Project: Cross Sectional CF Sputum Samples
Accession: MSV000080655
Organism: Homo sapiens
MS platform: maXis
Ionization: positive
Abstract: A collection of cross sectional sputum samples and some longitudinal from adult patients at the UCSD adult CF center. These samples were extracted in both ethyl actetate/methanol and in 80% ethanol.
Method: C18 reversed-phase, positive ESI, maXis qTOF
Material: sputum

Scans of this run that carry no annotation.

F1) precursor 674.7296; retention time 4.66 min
457.252/100 120.051/98 227.083/98 184.046/67 231.149/65
129.071/65 136.047/58 86.060/55 340.170/51 118.058/47
229.134/45 197.078/42 494.753/39 141.076/38 458.296/37
356.227/36 396.716/36 543.263/36 143.095/35 414.192/35
243.118/35 370.726/33 212.089/33 107.012/32 193.982/32
521.331/32 146.034/31 541.355/31 600.735/31 215.117/31
443.231/30 141.034/30 159.061/30 199.083/30 231.058/30
355.044/30

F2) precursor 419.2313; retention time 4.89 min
419.228/100 98.948/16 155.059/14 207.029/14 362.117/13
107.051/12 140.046/12 78.056/12 104.075/11 132.963/11
148.994/11 219.154/11 141.996/11 146.036/10 315.150/10
136.016/10 271.188/10 296.165/10 270.168/10 130.035/10
137.962/10 269.107/9 297.086/9 275.118/9 292.291/9
280.246/9 285.086/8 209.057/8 348.875/8 372.231/8
351.058/7 164.911/7 353.166/7 167.089/7 291.174/7
387.668/6

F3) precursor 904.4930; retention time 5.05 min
490.282/100 491.285/37 489.228/15 349.155/14 129.070/13
432.216/13 431.210/11 468.384/10 146.954/10 482.493/10
80.018/10 457.737/10 120.052/9 197.107/9 376.358/9
437.183/9 628.517/9 297.991/9 627.530/9 558.172/9
629.549/8 441.312/8 196.104/8 725.550/8 146.065/8
311.242/8 310.281/8 735.868/8 261.147/8 341.299/8
399.083/8 455.210/8 491.244/8 599.289/8 203.101/7
158.064/7

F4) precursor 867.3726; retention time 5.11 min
453.160/100 454.165/19 311.246/11 455.162/9 437.186/5
312.254/3 541.291/2 468.306/2 452.266/2 605.539/2
490.287/2 452.904/2 311.319/2 456.155/1 484.202/1
612.314/1 708.512/1 455.011/1 549.280/1 745.401/1
165.075/1 188.025/1 500.247/1 123.009/1 266.147/1
334.991/1 390.037/1 402.172/1 441.221/1 258.110/1
391.439/1 546.706/1 606.635/1 86.057/1 335.126/1
506.585/1

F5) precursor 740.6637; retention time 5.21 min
184.049/100 358.163/45 361.258/43 86.058/18 362.267/17
129.074/17 496.285/17 136.044/16 171.120/15 98.949/15
172.091/15 207.992/15 95.056/15 202.240/14 482.480/13
384.836/13 163.124/13 341.133/13 185.054/13 325.169/13
338.263/12 159.067/12 183.083/12 323.188/12 268.149/12
588.254/12 130.033/12 211.123/12 286.051/12 363.261/12
225.092/11 227.170/11 494.325/11 144.013/11 185.103/11
210.041/11

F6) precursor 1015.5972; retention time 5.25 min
494.317/100 184.050/26 495.321/24 337.260/10 361.256/9
504.303/7 437.194/6 496.327/6 516.341/4 471.319/4
516.307/4 157.074/4 482.311/3 109.112/3 196.778/3
362.349/3 476.319/3 374.136/3 667.306/3 518.336/3
391.217/3 483.319/3 578.866/3 387.184/3 200.114/3
497.916/3 518.290/3 522.176/3 214.133/3 231.130/3
587.392/3 134.880/3 363.261/3 414.852/3 339.189/3
601.205/3

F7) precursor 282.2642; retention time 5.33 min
266.267/100 267.274/32 136.905/29 142.972/24 172.927/23
95.048/17 124.972/16 152.070/16 93.036/15 194.079/15
118.884/14 241.095/14 98.852/14 175.222/14 91.016/14
162.992/14 190.944/14 271.087/14 196.120/13 221.062/13
86.063/13 245.084/13 124.997/13 175.038/13 189.161/13
282.260/13 98.069/12 112.974/12 139.999/12 184.052/12
154.004/12 205.066/12 198.943/12 112.959/11 120.953/11
140.121/11

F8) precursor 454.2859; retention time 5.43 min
313.260/100 314.263/35 257.229/12 315.268/10 311.244/10
109.070/10 239.217/9 282.264/8 112.054/7 85.061/6
284.278/6 121.049/5 283.264/5 95.049/5 131.076/5
129.067/5 312.245/5 84.042/4 189.060/4 199.148/4
221.210/4 99.084/4 102.023/4 149.103/4 188.118/4
85.046/4 275.246/4 280.249/4 126.035/4 67.008/4
143.095/4 177.061/4 205.112/4 141.135/4 209.120/4
120.048/4

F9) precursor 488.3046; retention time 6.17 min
445.261/100 176.969/75 226.234/33 446.267/30 120.936/20
488.307/15 447.269/14 194.982/13 427.252/13 365.290/13
244.243/12 472.408/11 291.178/10 448.815/10 342.334/9
213.077/9 137.108/8 219.149/8 162.082/8 119.075/8
158.953/8 442.470/8 139.066/8 210.947/8 145.964/8
336.116/8 219.198/7 124.056/7 120.912/7 157.078/7
188.017/7 197.060/7 227.238/7 428.967/7 159.038/7
52.963/7

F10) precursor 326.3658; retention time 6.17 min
326.365/100 186.198/55 187.202/11 184.188/8 76.970/5
210.139/5 119.017/5 185.187/5 103.026/5 134.991/5
225.124/5 189.074/5 166.101/5 167.048/4 283.266/4
319.766/4 121.069/4 186.141/4 283.183/4 125.070/4
162.976/4 224.239/4 136.903/4 224.058/4 251.720/3
324.285/3 215.079/3 242.870/3 248.952/3 323.881/3
324.186/3 152.898/3 109.871/2 273.705/2

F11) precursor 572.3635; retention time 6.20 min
184.051/100 185.052/20 104.074/19 513.295/19 271.306/19
367.310/15 514.284/15 146.953/14 155.076/12 117.038/12
349.016/11 71.959/11 129.070/11 86.059/11 203.075/11
124.968/10 207.969/10 135.088/10 482.231/10 270.266/10
297.151/9 206.029/9 208.078/9 148.875/9 233.169/9
267.085/9 270.295/9 125.070/9 190.962/9 530.435/9
531.626/9 87.059/9 84.039/8 143.924/8 102.047/8
181.020/8

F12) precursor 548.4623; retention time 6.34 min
270.263/100 219.155/96 548.462/91 271.266/24 220.156/17
88.037/10 288.273/7 271.214/5 492.394/5 106.052/5
376.380/5 184.051/4 305.198/4 272.262/4 474.387/3
273.272/3 310.187/3 113.096/3 87.022/3 213.879/3
265.068/3 78.005/3 149.952/3 241.932/3 62.066/3
85.063/2 89.040/2 144.175/2 146.958/2 174.131/2
183.131/2 328.974/2 394.392/2 546.413/2 260.148/2
98.941/2

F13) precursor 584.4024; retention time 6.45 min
525.326/100 526.333/20 104.078/14 527.327/14 547.464/12
188.080/12 146.954/12 237.163/12 277.206/12 501.374/11
292.145/11 118.054/11 149.036/11 488.297/11 183.088/11
299.297/10 177.146/10 582.430/10 159.091/10 193.020/10
421.266/10 523.299/10 211.042/10 243.270/10 528.331/10
567.411/10 120.993/10 296.292/10 421.209/10 87.972/9
309.264/9 428.239/9 201.083/9 503.383/9 151.963/9
49.002/9

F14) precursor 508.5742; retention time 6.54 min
508.574/100 184.050/9 104.073/9 506.312/8 256.242/7
124.970/7 84.990/6 153.022/6 506.556/6 85.063/6
234.135/6 110.028/6 427.313/6 236.224/6 352.342/6
180.093/6 256.290/5 296.227/5 328.218/5 251.106/5
445.364/5 242.260/5 352.281/5 378.092/5 505.516/5
127.026/5 492.536/5 141.059/5 272.109/5 284.310/5
293.196/5 308.142/5 403.068/5 492.505/5 426.310/5
162.021/5

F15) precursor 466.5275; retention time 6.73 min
466.529/100 242.265/6 201.147/4 270.300/4 121.069/3
143.086/2 228.881/2 312.267/2 338.329/2 133.059/2
316.093/2 447.969/2 126.069/2 448.314/2 318.101/2
165.064/2 449.325/2 327.250/2 188.045/2 298.056/2
153.072/2 214.246/2 431.433/2 464.470/2 289.199/2
383.312/2 320.808/2 432.089/2 229.781/2 260.145/2
293.243/2 353.371/2 242.152/1 357.269/1 464.430/1

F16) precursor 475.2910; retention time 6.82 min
251.030/100 307.095/92 363.159/54 308.098/24 252.033/22
291.106/15 362.224/14 118.034/13 239.091/13 221.092/13
267.141/13 347.174/13 206.098/12 364.155/11 147.090/11
165.070/11 233.063/10 288.220/10 325.106/10 269.043/10
353.230/10 363.208/10 313.223/10 193.100/10 127.006/10
160.882/10 223.099/10 153.029/9 230.122/9 357.292/9
191.051/9 204.082/9 235.034/9 473.393/9 377.304/9
207.101/8

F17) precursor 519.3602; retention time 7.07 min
519.359/100 407.233/35 270.297/20 184.050/11 181.027/9
381.696/8 310.821/8 222.860/7 213.139/7 408.237/7
515.831/7 271.316/7 336.656/7 347.166/7 298.340/6
101.037/6 242.267/6 407.062/6 284.281/6 295.092/6
413.480/6 502.063/6 405.235/6 381.280/5 85.063/5
111.088/5 138.074/5 183.026/5 239.209/5 256.274/5
337.240/5 126.035/5 199.906/5 504.328/5 268.293/5
431.470/5

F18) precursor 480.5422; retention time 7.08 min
480.544/100 264.253/11 256.283/8 236.221/7 337.259/7
478.531/6 242.268/5 241.193/5 225.061/5 270.267/5
254.230/5 284.310/4 179.115/4 212.205/4 436.476/4
197.063/4 228.213/4 265.248/4 423.345/4 425.352/3
135.088/3 414.348/3 123.084/3 179.050/3 238.236/3
252.249/3 282.260/3 111.084/3 423.186/3 124.094/3
155.119/3 243.267/3 246.094/3 458.780/3 464.522/3
187.990/3

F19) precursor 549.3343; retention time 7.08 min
549.334/100 179.044/73 225.056/70 207.042/56 489.318/37
185.058/31 133.035/28 184.042/27 494.565/26 493.269/23
66.962/23 298.326/23 462.988/22 194.088/22 167.061/21
95.048/20 122.978/20 208.052/20 226.753/20 189.027/19
195.145/19 284.277/19 320.214/19 376.181/19 437.211/19
86.054/18 167.043/18 282.267/18 181.060/18 226.065/18
544.450/18 233.245/18 124.052/17 264.266/17 174.105/17
240.210/17

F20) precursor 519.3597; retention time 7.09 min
519.358/100 407.232/33 408.230/14 270.301/9 111.050/8
212.222/8 271.303/8 184.075/8 342.367/8 274.261/8
517.376/8 418.247/7 387.168/7 292.828/7 379.248/7
199.094/7 99.088/7 97.064/7 296.107/7 306.894/7
383.126/7 489.778/6 233.102/6 504.426/6 515.609/6
478.093/6 104.074/6 185.051/6 230.212/6 386.179/6
109.070/6 184.050/6 442.340/6 516.368/6 105.036/6
392.325/6

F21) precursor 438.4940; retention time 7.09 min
438.494/100 214.232/9 436.319/7 241.231/6 178.026/5
265.716/5 298.285/5 144.053/5 336.342/5 153.032/5
186.214/5 297.165/5 326.653/5 109.063/4 232.089/4
335.337/4 155.081/4 184.987/4 269.701/4 282.300/4
68.933/4 219.154/4 280.286/4 217.145/4 261.121/4
417.963/4 178.004/4 240.256/4 242.282/4 276.154/4
378.400/4 140.998/4 270.295/4 373.344/4 151.054/3
353.992/3

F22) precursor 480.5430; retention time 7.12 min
480.544/100 264.253/13 241.200/6 236.218/6 123.994/4
446.997/4 252.289/4 256.290/4 405.402/4 285.315/4
223.040/4 229.215/4 284.291/3 283.176/3 478.530/3
311.154/3 474.674/3 197.054/3 228.205/3 284.268/3
258.123/3 374.205/3 117.036/3 156.934/3 237.215/3
252.246/3 417.455/3 475.116/3 179.054/3 184.053/3
170.081/3 288.277/3 354.321/3 478.710/3 234.199/3
329.325/3

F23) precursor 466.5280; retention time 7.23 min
466.527/100 242.284/5 346.233/5 242.261/5 449.440/4
449.502/4 270.266/4 107.017/3 93.033/3 242.229/3
407.049/3 338.336/3 353.203/3 346.325/3 326.269/3
223.987/3 396.345/3 410.289/3 184.053/3 240.251/3
450.446/3 425.339/2 351.166/2 463.505/2 322.263/2
111.102/2 463.343/2 214.225/2 373.298/2 199.162/2
281.276/2 194.182/2 208.084/2 283.123/2 212.217/2
238.236/2

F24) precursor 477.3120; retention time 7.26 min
477.312/100 347.168/74 171.040/42 235.033/36 233.140/36
153.027/32 256.286/32 125.030/31 365.185/29 187.813/29
256.244/28 291.098/27 131.984/24 253.045/24 158.169/22
303.719/22 313.269/22 236.034/22 261.169/22 299.293/21
311.279/21 234.137/20 418.292/20 363.200/19 174.990/19
251.029/19 348.164/19 154.032/19 307.097/19 330.882/19
349.184/19 367.189/19 457.992/19 63.999/18 184.061/18
191.086/18

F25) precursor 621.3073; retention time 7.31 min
223.032/100 279.098/100 509.180/95 453.116/79 271.190/67
184.047/51 335.161/45 280.102/44 510.179/42 433.153/36
241.044/32 454.120/31 215.121/27 566.250/25 297.105/24
147.090/24 157.059/23 103.914/22 489.382/21 216.139/20
397.049/20 225.038/20 495.255/20 213.138/20 567.609/20
190.144/19 201.043/19 272.189/19 159.086/19 271.224/19
240.034/19 241.200/19 398.043/18 565.126/18 169.079/18
241.079/18

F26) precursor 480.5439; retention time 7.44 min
480.544/100 194.098/15 222.093/15 149.071/11 240.102/10
176.082/8 166.096/8 148.086/6 167.100/6 212.111/4
167.082/4 125.032/3 241.109/3 139.083/3 146.072/3
256.280/3 97.052/3 150.096/3 256.245/3 228.214/3
150.072/3 223.000/3 240.247/3 121.052/2 134.060/2
168.075/2 478.553/2 105.034/2 242.263/2 350.288/2
135.070/2 121.071/2 416.246/2 228.253/2 108.055/2
204.079/2

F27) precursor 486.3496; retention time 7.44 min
374.221/100 486.349/80 361.185/39 262.091/32 305.117/24
375.224/19 214.071/18 483.553/17 270.256/15 484.321/14
119.982/14 483.370/14 376.227/14 402.183/14 443.340/14
225.790/13 86.058/13 273.696/12 153.059/12 181.063/12
359.181/12 373.752/12 449.401/12 484.452/12 136.049/11
466.485/11 241.194/10 376.277/10 444.207/10 266.290/10
484.259/10 331.167/9 383.247/9 263.087/9 60.996/9
268.286/9

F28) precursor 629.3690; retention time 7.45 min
629.370/100 497.268/18 127.022/12 284.127/12 599.576/12
165.134/11 486.359/11 302.352/11 337.054/10 213.089/10
626.607/9 265.243/9 489.787/9 239.243/9 489.334/9
249.222/9 465.176/9 602.876/9 177.096/9 327.203/9
451.287/9 281.229/9 415.022/8 474.306/8 495.262/8
199.145/8 370.336/8 371.235/8 399.234/8 626.667/8
270.224/8 280.100/8 341.294/8 496.265/8 258.232/7
527.692/7

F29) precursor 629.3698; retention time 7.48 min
629.370/100 496.269/10 289.136/7 355.052/6 505.825/6
323.288/6 497.322/6 497.268/6 501.284/6 189.068/6
286.996/6 331.667/6 524.996/6 193.059/6 297.271/6
606.352/6 498.274/5 199.117/5 412.991/5 462.227/5
254.228/5 547.297/5 553.321/5 560.509/5 250.237/5
275.026/5 462.847/5 556.352/5 590.330/5 368.066/5
233.160/5 266.084/5 303.013/5 455.396/5 457.304/5
321.215/5

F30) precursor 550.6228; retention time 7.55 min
550.625/100 238.236/11 423.235/10 97.065/10 299.290/10
224.195/10 184.047/10 319.795/10 149.033/9 311.277/9
102.033/9 109.033/9 89.020/9 210.160/9 337.262/9
310.303/9 376.391/9 273.104/8 283.257/8 534.565/8
467.026/8 307.250/8 309.113/8 534.605/8 79.015/8
298.314/8 376.347/8 401.470/8 120.934/8 271.270/8
426.193/8 265.266/8 281.273/8 413.024/7 530.412/7
548.274/7

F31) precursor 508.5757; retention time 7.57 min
508.577/100 506.553/4 256.283/4 256.246/3 205.163/3
124.052/3 474.142/3 254.233/3 494.727/3 86.067/3
254.286/3 226.196/2 281.279/2 377.204/2 88.036/2
97.067/2 312.306/2 491.417/2 183.993/2 492.567/2
310.292/2 355.314/2 234.129/2 172.154/2 181.116/2
270.295/2 153.046/2 220.938/2 319.280/2 327.826/2
466.490/2 498.111/2 191.895/2 257.281/2 281.763/2
336.310/2

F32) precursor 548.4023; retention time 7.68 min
376.384/100 394.389/26 377.383/12 81.030/12 120.936/10
198.041/10 86.058/9 249.244/9 378.386/9 531.397/9
192.990/9 306.299/9 497.476/8 109.073/8 138.954/8
189.090/8 379.713/8 530.386/8 256.245/8 371.150/8
137.106/7 281.229/7 474.370/7 432.946/7 545.558/7
146.955/7 546.460/7 368.906/7 248.222/6 395.390/6
154.987/6 270.263/5 509.534/5 98.949/5 151.125/5
363.287/5

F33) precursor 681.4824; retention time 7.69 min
551.323/100 607.386/100 495.261/72 663.450/54 552.327/49
496.265/48 608.390/45 664.451/31 497.262/20 553.325/16
554.362/12 184.053/11 609.388/11 554.327/10 439.196/10
556.600/10 428.169/9 496.317/9 465.322/9 383.130/9
495.333/9 665.450/9 440.202/8 480.587/8 104.075/8
185.057/8 165.057/8 608.269/8 49.023/8 85.059/8
610.411/8 663.880/8 177.101/8 312.316/8 175.122/8
363.184/8

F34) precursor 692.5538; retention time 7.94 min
184.050/100 351.233/17 464.833/17 280.319/16 612.293/15
635.982/15 666.951/15 229.099/14 507.265/14 124.973/14
159.106/14 262.862/14 157.036/14 430.842/14 509.497/13
129.074/13 499.749/13 536.560/13 383.780/13 187.974/13
115.016/12 187.080/12 266.890/12 310.201/12 435.190/12
508.659/12 670.436/12 361.157/12 580.694/12 247.915/11
377.157/11 384.154/11 443.022/11 154.933/11 326.265/11
342.080/11

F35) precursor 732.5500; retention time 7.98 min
184.051/100 185.056/12 129.073/10 488.222/8 98.949/7
490.126/7 579.009/7 97.898/6 243.112/6 339.272/6
352.192/6 315.165/6 136.048/6 325.171/6 558.830/6
121.069/6 288.111/6 331.884/6 367.113/6 397.453/6
414.738/6 183.891/5 541.688/5 166.078/5 658.936/5
701.787/5 86.058/5 247.030/5 469.271/5 175.120/5
180.154/5 317.151/5 339.200/5 490.857/5 578.813/5
186.060/5
